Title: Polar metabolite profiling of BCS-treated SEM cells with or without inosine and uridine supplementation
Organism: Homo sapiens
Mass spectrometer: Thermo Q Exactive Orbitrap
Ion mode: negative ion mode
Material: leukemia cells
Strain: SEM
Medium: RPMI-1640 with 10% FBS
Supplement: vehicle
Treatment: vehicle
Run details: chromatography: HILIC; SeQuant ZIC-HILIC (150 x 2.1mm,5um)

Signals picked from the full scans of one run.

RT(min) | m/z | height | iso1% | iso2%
8.74 | 203.021 | 2.5e5 | - | -
8.74 | 129.023 | 2.2e5 | - | -
8.76 | 350.975 | 1.3e6 | - | -
8.76 | 276.987 | 8.7e5 | - | -
8.76 | 122.992 | 7.6e5 | - | -
8.76 | 110.992 | 5.4e5 | - | -
8.76 | 86.001 | 5.1e5 | - | -
8.76 | 426.937 | 3.6e5 | - | -
8.76 | 168.985 | 3.5e5 | - | -
8.76 | 134.049 | 3.1e5 | - | -
8.76 | 366.068 | 2.2e5 | - | -
8.76 | 360.026 | 1.8e5 | - | -
8.76 | 95.014 | 1.5e5 | - | -
8.78 | 453.088 | 7.0e5 | - | -
8.78 | 335.062 | 5.8e5 | - | -
8.78 | 132.869 | 3.4e5 | - | -
8.78 | 308.068 | 2.8e5 | - | -
8.78 | 393.068 | 1.9e5 | - | -
8.78 | 429.048 | 1.9e5 | - | -
8.78 | 278.002 | 1.6e5 | - | -
8.80 | 488.073 | 2.9e5 | - | -
8.80 | 175.061 | 2.1e5 | - | -
8.80 | 331.031 | 1.9e5 | - | -
8.80 | 405.084 | 1.2e5 | - | -
8.82 | 407.083 | 3.1e5 | - | -
8.82 | 479.085 | 2.8e5 | - | -
8.82 | 425.085 | 2.6e5 | - | -
8.82 | 326.188 | 2.0e5 | - | -
8.82 | 488.203 | 1.6e5 | - | -
8.84 | 489.069 | 8.8e5 | - | -
8.84 | 363.056 | 7.1e5 | - | -
8.84 | 339.200 | 4.7e5 | - | -
8.84 | 346.046 | 4.1e5 | - | -
8.84 | 320.062 | 2.9e5 | - | -
8.84 | 297.153 | 2.5e5 | - | -
8.84 | 81.046 | 1.3e5 | - | -
8.85 | 311.168 | 6.9e5 | - | -
8.85 | 460.078 | 5.0e5 | - | -
8.85 | 550.117 | 4.6e5 | - | -
8.85 | 275.013 | 3.4e5 | - | -
